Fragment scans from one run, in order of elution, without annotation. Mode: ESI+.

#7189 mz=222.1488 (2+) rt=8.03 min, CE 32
227.0212 <10>, 225.0431 <100>, 224.9911 <3>, 216.2464 <2>, 213.6476 <3>, 213.1449 <10>, 209.0111 <2>, 207.0334 <7>, 185.6180 <2>, 171.1151 <2>, 161.9604 <2>, 131.0843 <3>, 109.0653 <2>, 93.0692 <2>, 86.0971 <3>, 84.0807 <8>, 81.0698 <4>, 55.0546 <2>

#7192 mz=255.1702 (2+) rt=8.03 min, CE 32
337.2597 <25>, 278.2110 <24>, 246.1664 <9>, 241.0394 <12>, 240.9375 <19>, 237.1621 <9>, 227.0203 <8>, 225.0430 <10>, 224.1685 <6>, 215.1657 <8>, 129.0916 <8>, 114.1031 <47>, 111.0808 <16>, 93.0696 <18>, 85.0285 <100>, 84.9595 <8>, 83.0858 <13>, 69.0701 <8>

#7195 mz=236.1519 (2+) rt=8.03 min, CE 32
302.8046 <13>, 236.1552 <50>, 227.1480 <23>, 223.0634 <100>, 222.9788 <22>, 221.9793 <16>, 207.0700 <20>, 204.9658 <10>, 192.9653 <10>, 175.1186 <16>, 165.1007 <9>, 119.0700 <9>, 97.6123 <8>, 70.0652 <14>

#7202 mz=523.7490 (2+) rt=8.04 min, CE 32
736.3659 <34>, 526.2274 <33>, 450.2203 <18>, 216.8339 <17>, 136.0762 <32>, 133.0607 <25>, 129.1030 <31>, 120.0811 <100>, 120.0650 <21>, 110.0716 <69>, 102.0551 <16>, 88.0383 <14>, 87.0556 <16>, 86.0968 <73>, 84.0810 <38>, 84.0448 <31>

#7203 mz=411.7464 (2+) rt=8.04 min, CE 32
592.3993 <10>, 394.2320 <13>, 393.2254 <100>, 379.2679 <6>, 296.1837 <6>, 295.1738 <33>, 294.1720 <10>, 249.1669 <5>, 203.1021 <8>, 102.8004 <7>, 81.0701 <9>, 74.0599 <9>

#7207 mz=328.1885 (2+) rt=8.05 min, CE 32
305.1847 <100>, 296.1816 <57>, 282.1817 <47>, 273.1783 <97>, 204.9425 <40>, 190.8724 <49>, 81.0704 <44>

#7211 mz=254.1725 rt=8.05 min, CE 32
254.1734 <100>, 240.9391 <3>, 90.9768 <2>

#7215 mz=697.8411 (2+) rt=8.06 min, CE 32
669.3005 <31>, 598.3107 <39>, 570.2283 <73>, 439.1938 <100>, 373.2078 <21>, 313.1498 <36>, 311.1357 <80>, 286.1749 <48>, 277.1197 <20>, 249.1271 <35>, 226.1188 <35>, 197.1269 <34>, 169.1335 <50>, 136.0759 <45>, 129.1026 <48>, 120.0809 <21>, 110.0714 <57>, 101.0706 <46>

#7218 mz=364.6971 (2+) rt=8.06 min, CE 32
347.1783 <78>, 346.1695 <65>, 336.9279 <100>, 318.9119 <36>, 216.2940 <38>, 152.4766 <33>, 120.2810 <26>, 112.1124 <42>, 91.8347 <28>, 84.0443 <41>

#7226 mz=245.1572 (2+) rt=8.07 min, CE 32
260.2011 <22>, 245.1603 <30>, 236.6539 <28>, 236.1522 <100>, 227.1463 <19>, 214.1597 <10>, 207.1303 <10>, 194.1237 <20>, 183.9126 <12>, 175.1186 <17>, 165.1005 <10>, 145.0873 <11>, 114.1030 <28>, 112.0867 <11>, 109.0642 <10>, 87.0793 <11>, 81.0700 <25>, 70.0654 <23>

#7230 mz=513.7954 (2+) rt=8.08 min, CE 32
595.3452 <5>, 545.3285 <6>, 513.7957 <100>, 432.2448 <6>, 333.1757 <7>, 315.1661 <10>, 240.1342 <12>, 204.1344 <27>, 197.1289 <13>, 186.1239 <5>, 147.1128 <9>, 130.0864 <11>, 129.1023 <58>, 129.0664 <5>, 102.0551 <12>, 86.0965 <9>, 84.0809 <36>, 84.0445 <7>

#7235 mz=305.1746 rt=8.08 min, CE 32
287.1638 <100>, 269.1541 <73>, 259.1704 <40>, 245.1535 <17>, 241.1600 <35>, 227.1446 <24>, 223.1488 <20>, 220.8848 <18>, 218.8685 <21>, 183.1163 <26>, 147.0805 <20>, 145.1010 <21>, 143.0859 <28>, 133.0657 <19>, 131.0856 <35>, 129.0701 <28>, 117.0700 <34>, 107.0855 <20>

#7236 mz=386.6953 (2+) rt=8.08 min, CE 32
484.2171 <7>, 400.1432 <6>, 368.1504 <5>, 338.1483 <10>, 272.0898 <5>, 264.6099 <5>, 257.1235 <5>, 254.0820 <5>, 245.1882 <6>, 227.1146 <7>, 216.0988 <7>, 210.0877 <5>, 141.0656 <14>, 132.1022 <37>, 113.0712 <6>, 101.0716 <10>, 86.0966 <100>, 84.0445 <31>

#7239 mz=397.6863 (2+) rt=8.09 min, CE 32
610.3054 <7>, 591.2852 <18>, 506.1945 <20>, 479.2057 <6>, 478.1972 <18>, 395.1637 <14>, 379.2612 <7>, 379.1215 <12>, 267.1733 <7>, 204.1346 <7>, 165.1016 <9>, 157.0599 <8>, 132.1020 <33>, 129.1026 <21>, 120.0810 <55>, 86.0965 <100>, 84.0805 <17>, 84.0444 <17>

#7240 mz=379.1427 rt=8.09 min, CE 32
379.1433 <100>, 361.1324 <53>, 343.1195 <11>, 335.1563 <3>, 317.1451 <13>, 315.1273 <3>, 299.1306 <5>, 291.1267 <3>, 281.1096 <8>, 273.1171 <3>, 263.0958 <16>, 261.0804 <4>, 255.0544 <6>, 245.0845 <5>, 237.0838 <4>, 237.0379 <3>, 219.0704 <4>, 56.9652 <6>

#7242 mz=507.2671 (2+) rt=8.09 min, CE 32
875.0960 <27>, 760.3937 <100>, 661.2988 <51>, 489.2712 <39>, 461.8986 <20>, 317.9557 <20>, 276.1832 <21>, 254.1508 <54>, 226.1551 <94>, 201.1250 <36>, 197.2450 <21>, 156.0784 <23>, 128.2418 <18>, 127.0873 <40>, 110.0721 <51>, 86.0970 <26>, 84.0813 <23>, 72.0812 <85>

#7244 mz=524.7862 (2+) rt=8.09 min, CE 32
1026.5909 <3>, 920.4805 <2>, 595.3412 <2>, 567.3198 <6>, 524.7867 <100>, 516.2791 <3>, 515.7792 <4>, 240.1347 <5>, 204.1332 <4>, 197.1292 <6>, 151.0845 <3>, 130.0865 <2>, 129.1023 <23>, 129.0662 <2>, 102.0550 <4>, 86.0967 <6>, 84.0810 <14>, 84.0440 <4>

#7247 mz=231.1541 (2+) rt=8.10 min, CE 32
217.9498 <5>, 217.0749 <7>, 217.0316 <22>, 216.9198 <6>, 213.9635 <4>, 213.1390 <5>, 203.0159 <5>, 199.0223 <11>, 198.9851 <7>, 185.0053 <5>, 183.9134 <9>, 171.1166 <4>, 153.0945 <4>, 153.0661 <100>, 144.9973 <5>, 126.0534 <7>, 98.0603 <5>, 84.9597 <10>

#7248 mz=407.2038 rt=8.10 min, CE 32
407.2039 <100>, 389.1931 <6>

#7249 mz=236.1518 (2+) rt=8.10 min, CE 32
236.1541 <75>, 227.1480 <27>, 223.0636 <100>, 222.9754 <22>, 221.9813 <10>, 214.1605 <12>, 207.0697 <21>, 204.9656 <14>, 192.9640 <10>, 189.0891 <16>, 172.6139 <8>, 165.1032 <11>, 114.1038 <16>, 97.0642 <7>, 81.0708 <9>, 73.0475 <8>, 70.0655 <13>, 61.8357 <7>

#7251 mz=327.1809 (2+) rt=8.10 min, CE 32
332.2217 <3>, 327.1811 <100>, 318.6792 <6>, 318.1751 <19>, 304.6800 <29>, 304.1786 <77>, 295.6719 <19>, 295.1727 <43>, 286.1691 <4>, 281.1748 <16>, 272.6680 <11>, 272.1700 <27>, 263.1628 <7>, 131.0492 <7>, 110.0715 <22>, 107.0492 <6>, 103.0542 <9>, 91.0545 <6>

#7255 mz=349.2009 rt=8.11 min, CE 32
349.1976 <100>, 331.1910 <90>, 313.1810 <55>, 295.1693 <33>, 277.1602 <15>, 211.1134 <16>, 203.1074 <13>, 199.1133 <19>, 185.0970 <20>, 173.0970 <14>, 169.1023 <14>, 157.1020 <15>, 145.1012 <17>, 143.0858 <15>, 131.0860 <20>, 121.0654 <12>, 81.0700 <15>, 79.0545 <12>

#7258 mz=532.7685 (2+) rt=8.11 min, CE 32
532.7671 <100>, 524.2620 <13>, 523.7562 <15>, 514.2852 <10>, 486.2912 <9>, 468.7198 <19>, 237.1250 <7>, 201.1258 <9>, 182.0819 <10>, 165.0531 <7>, 156.0764 <9>, 136.0751 <33>, 129.1021 <12>, 110.0714 <52>, 86.0964 <23>, 84.0807 <26>, 84.0446 <26>, 74.0602 <20>

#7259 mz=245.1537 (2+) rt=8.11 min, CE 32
260.2020 <18>, 245.1516 <42>, 236.6540 <24>, 236.1523 <100>, 227.1466 <26>, 217.9533 <14>, 214.1581 <11>, 213.9595 <11>, 199.9458 <10>, 194.1224 <16>, 183.9122 <28>, 175.1205 <16>, 145.0874 <12>, 114.1027 <32>, 112.0874 <13>, 109.0648 <12>, 81.0700 <26>, 70.0653 <30>

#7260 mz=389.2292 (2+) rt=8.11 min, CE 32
502.3242 <12>, 275.1041 <25>, 267.7882 <9>, 265.7442 <10>, 260.1969 <13>, 247.1078 <75>, 222.6161 <9>, 202.0837 <15>, 165.1020 <18>, 156.5615 <10>, 136.0754 <49>, 129.1017 <36>, 120.0812 <100>, 88.0389 <23>, 86.0967 <14>, 84.0806 <12>, 84.0444 <13>, 62.9396 <8>

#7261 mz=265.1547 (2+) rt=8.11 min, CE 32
283.0328 <15>, 256.6491 <17>, 256.1509 <35>, 251.0108 <25>, 247.1427 <29>, 242.6540 <18>, 242.1515 <33>, 236.8779 <15>, 233.1463 <100>, 232.9967 <26>, 227.4504 <17>, 224.1425 <16>, 220.9950 <57>, 202.9855 <40>, 191.0653 <18>, 170.9962 <23>, 158.9981 <12>, 110.0710 <30>

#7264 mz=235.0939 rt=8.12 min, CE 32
235.0966 <100>, 221.0853 <17>, 220.9877 <24>, 217.1239 <36>, 207.1142 <23>, 207.0577 <31>, 204.9864 <18>, 193.0993 <19>, 189.1285 <29>, 189.0428 <20>, 175.1124 <18>, 175.0762 <21>, 163.0286 <21>, 161.0989 <22>, 113.9488 <19>, 84.9597 <33>

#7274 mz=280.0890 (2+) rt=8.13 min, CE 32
448.1393 <9>, 356.0907 <5>, 350.1423 <7>, 303.0819 <6>, 289.0964 <11>, 286.0605 <11>, 280.0891 <100>, 275.0988 <5>, 247.1069 <18>, 224.5740 <15>, 221.0195 <11>, 206.0690 <13>, 188.0605 <7>, 136.0759 <25>, 107.0493 <9>, 104.1070 <7>, 86.0965 <19>, 84.0445 <40>

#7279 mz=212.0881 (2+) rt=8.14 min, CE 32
203.0823 <59>, 195.0769 <90>, 194.1159 <33>, 194.0774 <47>, 185.0718 <32>, 182.1172 <66>, 181.9163 <33>, 181.0891 <53>, 177.9919 <59>, 172.0828 <32>, 167.0732 <31>, 166.0865 <49>, 163.9777 <33>, 159.9836 <100>, 152.1073 <44>, 145.9671 <98>, 127.9560 <52>, 110.0234 <31>

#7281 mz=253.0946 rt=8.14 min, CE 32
253.0985 <100>, 242.8295 <7>, 238.9911 <9>, 238.9422 <11>, 235.1452 <14>, 209.1355 <10>, 208.9793 <13>, 192.0842 <6>, 169.1033 <10>, 163.8347 <6>, 98.9838 <11>, 84.9601 <20>

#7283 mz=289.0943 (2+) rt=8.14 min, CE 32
300.4506 <11>, 280.5926 <24>, 280.1595 <16>, 280.0927 <100>, 271.1682 <49>, 253.1624 <18>, 247.1056 <16>, 242.9319 <25>, 231.1399 <17>, 183.1185 <11>, 169.1003 <22>, 136.0769 <17>, 133.1003 <13>, 86.0964 <11>, 84.0447 <24>, 59.3438 <11>, 51.5801 <9>

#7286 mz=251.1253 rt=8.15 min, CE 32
251.1288 <100>, 236.9918 <24>, 233.1182 <6>, 220.9963 <5>, 218.9803 <15>, 206.9801 <34>, 205.1206 <4>, 188.9685 <21>, 181.0994 <3>, 176.9728 <3>, 174.9532 <5>, 163.1094 <6>, 159.0144 <4>, 113.9414 <4>, 98.9845 <4>, 84.9600 <3>, 74.8964 <3>

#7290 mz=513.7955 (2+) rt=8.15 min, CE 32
496.2710 <40>, 468.2765 <25>, 450.2688 <8>, 398.1963 <100>, 352.1916 <14>, 350.2332 <13>, 272.1277 <29>, 271.1217 <9>, 234.1492 <12>, 136.0766 <11>, 129.1025 <18>, 121.0649 <11>, 110.0715 <12>, 108.0810 <29>, 107.0494 <9>, 86.0970 <16>, 84.0811 <11>, 81.0699 <20>

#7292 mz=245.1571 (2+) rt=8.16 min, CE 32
236.6546 <24>, 236.1526 <51>, 231.9710 <30>, 231.0489 <40>, 227.1449 <27>, 220.8847 <26>, 218.8686 <40>, 217.9531 <53>, 213.9595 <36>, 213.0412 <25>, 201.9242 <30>, 199.9449 <34>, 194.1234 <22>, 185.1335 <22>, 183.9122 <100>, 120.0812 <55>, 113.0347 <56>, 70.0654 <57>

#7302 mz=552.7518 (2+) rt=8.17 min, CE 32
833.4133 <23>, 732.3549 <16>, 713.3605 <47>, 603.3138 <39>, 522.2350 <22>, 521.7532 <29>, 228.0972 <22>, 220.0899 <21>, 205.0961 <30>, 201.1221 <72>, 188.0711 <40>, 136.0759 <17>, 129.1021 <20>, 110.0707 <50>, 88.0397 <16>, 86.0965 <100>, 84.0813 <26>, 84.0441 <36>

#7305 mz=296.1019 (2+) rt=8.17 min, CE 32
299.0609 <54>, 283.0328 <9>, 281.9123 <29>, 280.5904 <26>, 280.0895 <100>, 251.8665 <12>, 247.1052 <10>, 225.8875 <13>, 213.8859 <13>, 208.8851 <8>, 207.8759 <9>, 201.8664 <14>, 195.8744 <18>, 177.8657 <13>, 136.0759 <21>, 86.0962 <8>, 84.9599 <8>, 84.0445 <25>

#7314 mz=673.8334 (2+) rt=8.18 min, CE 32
765.3895 <33>, 681.3459 <15>, 666.3214 <62>, 649.2961 <18>, 582.2774 <55>, 503.2546 <22>, 469.1935 <100>, 441.1982 <30>, 389.2109 <19>, 356.1089 <54>, 243.1425 <27>, 227.0669 <23>, 226.1205 <20>, 147.0768 <14>, 136.0759 <30>, 130.0500 <16>, 129.1024 <43>, 102.0551 <21>

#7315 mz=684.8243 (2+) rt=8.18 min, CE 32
1108.5380 <3>, 900.4512 <6>, 788.3762 <2>, 787.3698 <10>, 688.3029 <8>, 684.8260 <100>, 676.3151 <6>, 582.2766 <3>, 525.2372 <3>, 469.1928 <7>, 441.1990 <3>, 378.0910 <3>, 356.1091 <8>, 227.0668 <5>, 147.0767 <4>, 130.0502 <5>, 110.0715 <2>, 102.0550 <6>

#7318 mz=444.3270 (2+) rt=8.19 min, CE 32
435.8238 <46>, 435.3215 <100>, 434.8145 <4>, 426.8162 <22>, 426.3175 <35>, 418.3051 <4>, 417.8072 <15>, 417.3116 <17>, 408.7979 <13>, 408.3108 <6>, 399.7963 <9>, 390.7886 <6>, 203.2215 <6>, 129.1390 <13>, 112.1122 <39>, 98.0964 <6>, 84.0809 <20>, 81.0699 <6>

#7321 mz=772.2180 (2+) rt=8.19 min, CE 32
980.4896 <16>, 979.9879 <15>, 801.4188 <16>, 767.6373 <16>, 767.3883 <18>, 744.8828 <16>, 695.3469 <15>, 685.3200 <15>, 384.2142 <19>, 358.1573 <14>, 266.1250 <16>, 249.0951 <15>, 245.0768 <24>, 195.0871 <33>, 136.0757 <31>, 129.1024 <61>, 120.0810 <69>, 110.0715 <100>

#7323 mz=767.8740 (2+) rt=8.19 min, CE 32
878.4689 <39>, 765.3941 <48>, 726.3634 <53>, 666.3212 <97>, 613.2850 <69>, 503.2532 <49>, 500.1988 <81>, 371.1576 <52>, 256.1364 <44>, 244.0913 <36>, 243.1462 <36>, 226.1214 <42>, 212.1031 <41>, 147.0766 <33>, 145.0975 <46>, 136.0760 <70>, 129.1022 <100>, 110.0723 <37>

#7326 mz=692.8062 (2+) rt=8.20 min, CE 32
909.4461 <17>, 692.8152 <100>, 684.3080 <11>, 683.8159 <5>, 628.7803 <8>, 620.2737 <6>, 619.7811 <5>, 611.2698 <6>, 562.7573 <5>, 261.1626 <6>, 233.1650 <15>, 201.1245 <6>, 136.0766 <8>, 129.1019 <14>, 126.0561 <5>, 120.0811 <25>, 110.0716 <25>, 101.0711 <8>

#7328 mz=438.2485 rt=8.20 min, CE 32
438.2518 <100>, 421.1227 <8>, 420.2459 <14>, 322.1680 <12>, 278.0323 <6>, 158.0456 <12>, 116.0341 <10>, 72.0810 <6>, 70.0654 <11>

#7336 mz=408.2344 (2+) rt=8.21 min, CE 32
571.2812 <7>, 460.2486 <5>, 443.2200 <3>, 315.1640 <4>, 286.1445 <5>, 245.1857 <6>, 240.0973 <4>, 230.6286 <5>, 228.1345 <4>, 213.1107 <5>, 208.1188 <3>, 198.0872 <4>, 171.1125 <8>, 132.1020 <28>, 129.0656 <7>, 101.0708 <12>, 86.0965 <100>, 84.0445 <21>

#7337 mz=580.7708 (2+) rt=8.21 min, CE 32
851.4190 <12>, 850.4207 <33>, 822.4243 <14>, 684.2701 <13>, 641.2863 <11>, 640.2802 <53>, 612.2842 <8>, 549.7701 <11>, 526.2379 <12>, 411.7138 <14>, 391.1645 <8>, 369.1698 <16>, 320.6443 <9>, 267.1340 <25>, 249.1240 <14>, 121.0847 <7>, 120.0812 <100>, 86.0966 <6>

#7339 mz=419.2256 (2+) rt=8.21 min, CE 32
725.3603 <6>, 724.3605 <24>, 706.3420 <4>, 667.3370 <9>, 611.2826 <5>, 593.2631 <6>, 565.2695 <5>, 498.1900 <6>, 452.1859 <4>, 419.2276 <8>, 339.6813 <8>, 324.1288 <3>, 297.1351 <4>, 171.1127 <10>, 143.1185 <5>, 132.1023 <10>, 87.1000 <3>, 86.0964 <100>

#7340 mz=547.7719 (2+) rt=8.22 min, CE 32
700.3596 <8>, 358.1581 <11>, 345.1376 <7>, 296.1265 <31>, 279.0975 <14>, 245.0789 <10>, 244.0917 <6>, 230.1135 <7>, 182.0815 <10>, 137.0791 <6>, 136.0759 <100>, 133.0612 <64>, 129.1021 <7>, 119.0814 <7>, 119.0499 <7>, 110.0708 <12>, 87.0554 <11>, 86.0966 <22>

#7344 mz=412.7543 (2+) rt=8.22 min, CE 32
594.4167 <78>, 430.1317 <58>, 412.7509 <68>, 383.4774 <45>, 329.0801 <26>, 302.7851 <38>, 301.1432 <100>, 265.7351 <21>, 231.0958 <34>, 203.1044 <44>, 189.0190 <23>, 140.0692 <22>, 132.1023 <37>, 104.3045 <21>, 86.0968 <79>, 84.4020 <19>, 84.0444 <32>, 74.0603 <82>

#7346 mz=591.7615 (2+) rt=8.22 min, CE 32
645.2380 <3>, 570.7523 <2>, 570.2670 <54>, 569.7666 <100>, 561.2585 <3>, 548.7497 <2>, 548.2490 <4>, 539.2665 <3>, 538.7671 <4>, 519.7472 <3>, 519.2411 <8>, 499.7315 <3>, 496.2393 <3>, 392.1156 <4>, 136.0764 <2>, 120.0810 <8>, 110.0715 <2>, 86.0964 <2>

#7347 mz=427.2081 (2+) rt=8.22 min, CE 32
427.2089 <100>, 418.6945 <6>, 371.1674 <12>, 370.6663 <48>, 362.1557 <5>, 361.6621 <6>, 353.1489 <3>, 348.1635 <4>, 347.6623 <17>, 314.6244 <5>, 314.1240 <29>, 305.6131 <9>, 305.1189 <19>, 291.6147 <10>, 291.1217 <19>, 241.0905 <4>, 227.0920 <13>, 86.0965 <22>

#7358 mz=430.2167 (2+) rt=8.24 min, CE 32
838.4328 <6>, 837.4493 <20>, 724.3560 <6>, 678.3554 <4>, 611.2699 <6>, 565.2584 <3>, 437.2112 <6>, 430.2166 <100>, 421.1881 <5>, 407.1960 <3>, 374.1755 <3>, 373.6759 <7>, 373.1632 <4>, 364.6461 <3>, 354.6637 <5>, 316.6225 <4>, 308.1050 <3>, 86.0966 <40>

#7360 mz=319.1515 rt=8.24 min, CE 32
319.1512 <100>, 304.9516 <1>, 301.1367 <3>, 220.8833 <7>, 218.8692 <7>, 203.0167 <1>, 202.8738 <7>, 201.8646 <1>, 155.1132 <1>, 145.8240 <1>, 86.0959 <1>

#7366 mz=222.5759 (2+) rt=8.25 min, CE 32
227.0218 <10>, 225.0430 <100>, 215.5685 <2>, 209.0125 <2>, 207.0322 <7>, 128.0364 <1>, 84.0444 <5>

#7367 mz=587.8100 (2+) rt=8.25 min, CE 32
587.8110 <100>, 585.3192 <3>, 578.8033 <5>, 567.3109 <4>, 460.2748 <9>, 458.7632 <6>, 315.1967 <4>, 302.7802 <3>, 235.1172 <4>, 231.1119 <15>, 147.1140 <4>, 130.0867 <6>, 129.1022 <17>, 120.0808 <16>, 110.0710 <19>, 86.0964 <6>, 84.0807 <20>, 84.0441 <8>

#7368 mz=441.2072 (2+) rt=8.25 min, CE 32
859.4176 <100>, 829.3835 <61>, 432.2047 <82>, 426.2041 <73>, 423.1448 <80>, 195.8140 <51>, 148.8311 <51>, 137.4717 <45>, 128.3265 <51>, 86.0967 <90>, 67.2265 <41>, 64.6852 <42>

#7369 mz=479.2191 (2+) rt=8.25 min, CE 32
899.8262 <24>, 461.2756 <100>, 455.2204 <57>, 434.2857 <38>, 350.2302 <30>, 201.1233 <32>, 156.0778 <71>, 136.0753 <39>, 130.0473 <23>, 110.0720 <51>, 93.0701 <21>, 86.0963 <66>, 84.0807 <30>, 81.0695 <30>, 69.2857 <22>

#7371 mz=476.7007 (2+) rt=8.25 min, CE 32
507.2856 <28>, 476.6970 <70>, 468.6953 <34>, 468.1832 <100>, 459.1980 <87>, 458.2236 <80>, 440.2065 <87>, 432.1980 <78>, 430.0837 <30>, 422.1956 <44>, 418.1309 <39>, 178.0164 <84>, 152.0387 <32>, 86.0967 <30>, 84.0803 <28>, 70.0648 <42>

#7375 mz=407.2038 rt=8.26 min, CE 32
407.2039 <100>, 389.1929 <5>

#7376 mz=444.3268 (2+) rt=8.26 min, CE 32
435.8253 <29>, 435.3206 <70>, 434.8136 <14>, 430.1295 <100>, 426.8152 <16>, 426.3259 <25>, 417.8070 <12>, 417.3176 <11>, 416.1368 <9>, 412.1172 <97>, 347.0920 <25>, 329.0796 <36>, 303.1033 <10>, 172.0292 <9>, 129.1395 <10>, 112.1116 <36>, 84.0812 <21>, 81.0700 <11>

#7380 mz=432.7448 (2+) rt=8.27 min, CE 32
630.3753 <11>, 613.3515 <12>, 389.2374 <11>, 388.2465 <14>, 260.1966 <13>, 240.1354 <16>, 235.1071 <16>, 208.1165 <9>, 207.1130 <100>, 197.1291 <8>, 162.0915 <14>, 136.0752 <8>, 129.1025 <48>, 120.0808 <41>, 101.0707 <23>, 86.0960 <14>, 84.0809 <17>, 84.0443 <9>

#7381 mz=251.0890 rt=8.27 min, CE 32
236.9924 <73>, 233.0795 <22>, 218.9800 <62>, 206.9802 <100>, 202.9855 <10>, 192.9637 <12>, 188.9695 <61>, 174.9537 <11>, 98.9842 <15>

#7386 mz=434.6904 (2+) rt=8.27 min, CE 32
817.9284 <33>, 517.4160 <35>, 426.3133 <69>, 327.7826 <30>, 313.1059 <96>, 159.2727 <30>, 112.1125 <34>, 101.0716 <30>, 99.0802 <31>, 91.9524 <27>, 86.0968 <100>, 84.0812 <52>, 84.0436 <37>, 79.4313 <28>, 70.0652 <50>, 62.2892 <28>

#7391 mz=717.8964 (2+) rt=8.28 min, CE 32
1172.6708 <23>, 1059.5581 <12>, 931.5142 <23>, 695.3463 <12>, 586.8322 <12>, 360.2248 <14>, 360.1366 <10>, 263.1391 <43>, 261.1564 <22>, 242.1483 <14>, 235.1445 <73>, 231.0968 <11>, 226.1179 <11>, 201.1232 <15>, 136.0758 <100>, 129.1023 <56>, 120.0810 <22>, 110.0715 <27>

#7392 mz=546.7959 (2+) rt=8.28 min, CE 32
821.4604 <10>, 528.2621 <17>, 430.1843 <31>, 413.1805 <10>, 412.1736 <44>, 329.1748 <15>, 231.1018 <40>, 213.0911 <14>, 203.1063 <18>, 185.0964 <24>, 182.0813 <100>, 165.0544 <54>, 147.0437 <12>, 136.0758 <52>, 135.0442 <12>, 123.0438 <15>, 110.0710 <13>, 81.0698 <16>

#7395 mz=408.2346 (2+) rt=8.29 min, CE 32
765.6812 <11>, 571.2840 <10>, 390.2231 <76>, 376.2454 <23>, 372.2146 <17>, 292.1568 <13>, 172.5991 <11>, 171.1125 <10>, 166.0858 <16>, 132.1011 <29>, 128.0346 <100>, 86.0967 <89>, 84.0440 <13>, 82.0279 <13>, 57.0394 <9>

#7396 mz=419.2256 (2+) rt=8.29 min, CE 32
724.3567 <24>, 520.2284 <13>, 401.1985 <16>, 302.7999 <24>, 300.7115 <14>, 216.2202 <13>, 161.0390 <21>, 160.0360 <53>, 86.0964 <100>

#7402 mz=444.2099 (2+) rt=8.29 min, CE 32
643.3456 <41>, 530.2573 <18>, 435.3257 <26>, 430.1291 <100>, 417.1714 <15>, 412.1171 <100>, 347.0917 <26>, 329.0804 <38>, 318.1046 <15>, 245.0767 <35>, 217.0824 <60>, 181.0610 <20>, 155.0419 <18>, 136.0755 <15>, 133.0612 <19>, 112.1120 <17>, 88.0390 <20>, 86.0965 <16>

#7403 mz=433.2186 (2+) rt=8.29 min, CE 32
471.2474 <23>, 433.2166 <18>, 389.2459 <7>, 358.1598 <46>, 296.1239 <22>, 279.0988 <16>, 245.0768 <69>, 217.0822 <35>, 207.1135 <19>, 136.0758 <76>, 133.0609 <100>, 129.1026 <9>, 120.0815 <6>, 102.0557 <6>, 88.0405 <10>, 87.0554 <20>, 86.0965 <31>, 72.0811 <15>

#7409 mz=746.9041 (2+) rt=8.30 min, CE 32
746.9071 <100>, 738.3995 <4>, 647.3304 <3>, 630.3466 <3>, 548.2723 <4>, 419.2255 <6>, 363.1649 <8>, 240.1351 <4>, 235.1075 <8>, 234.1084 <8>, 207.1130 <23>, 186.1236 <7>, 147.0768 <4>, 130.0494 <5>, 129.1023 <30>, 120.0810 <10>, 116.0706 <5>, 110.0720 <5>

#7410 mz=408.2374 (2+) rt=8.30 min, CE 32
390.2115 <100>, 299.1962 <53>, 160.0144 <28>, 128.0346 <41>, 126.2876 <24>, 86.2192 <21>, 86.0959 <92>, 84.0445 <31>, 81.0696 <28>, 74.0597 <33>, 64.6068 <22>

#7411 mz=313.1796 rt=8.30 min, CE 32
313.1755 <32>, 300.0597 <8>, 299.0621 <100>, 297.0453 <6>, 295.1701 <9>, 283.0306 <18>, 281.0515 <18>, 265.0169 <4>, 149.0233 <15>, 91.0545 <30>

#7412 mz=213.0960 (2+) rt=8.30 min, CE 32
302.8211 <12>, 204.5882 <9>, 204.0918 <21>, 203.9405 <10>, 201.9209 <16>, 198.9865 <100>, 195.0863 <27>, 186.0822 <17>, 183.9112 <36>, 182.9935 <14>, 181.0858 <30>, 168.9745 <33>, 168.0798 <11>, 164.9983 <9>, 159.0141 <27>, 110.0715 <23>, 88.0757 <37>, 84.9594 <18>

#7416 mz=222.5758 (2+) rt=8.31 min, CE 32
347.0910 <1>, 329.0796 <2>, 303.1037 <2>, 227.0223 <10>, 225.0431 <100>, 216.0704 <1>, 215.5682 <6>, 209.0115 <3>, 207.0318 <7>, 206.5621 <3>, 190.0391 <3>, 172.0288 <3>, 137.0495 <2>, 128.0363 <4>, 120.0812 <2>, 119.0318 <2>, 116.0711 <2>, 84.0445 <17>

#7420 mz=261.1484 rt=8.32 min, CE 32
261.1466 <100>, 243.1374 <24>, 233.1532 <27>, 215.1434 <11>, 201.1274 <20>, 173.1330 <10>, 165.0910 <12>, 163.0754 <32>, 161.0970 <7>, 159.1175 <11>, 159.0812 <7>, 151.0757 <8>, 147.0804 <7>, 137.0598 <14>, 135.0808 <16>, 121.0650 <11>, 93.0699 <10>, 69.0699 <9>

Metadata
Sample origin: Homo sapiens
MS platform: Thermo Q Exactive HF-X Orbitrap
Material: seminal plasma
Birth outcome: Not-live birth
Clinical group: normal semen quality
Run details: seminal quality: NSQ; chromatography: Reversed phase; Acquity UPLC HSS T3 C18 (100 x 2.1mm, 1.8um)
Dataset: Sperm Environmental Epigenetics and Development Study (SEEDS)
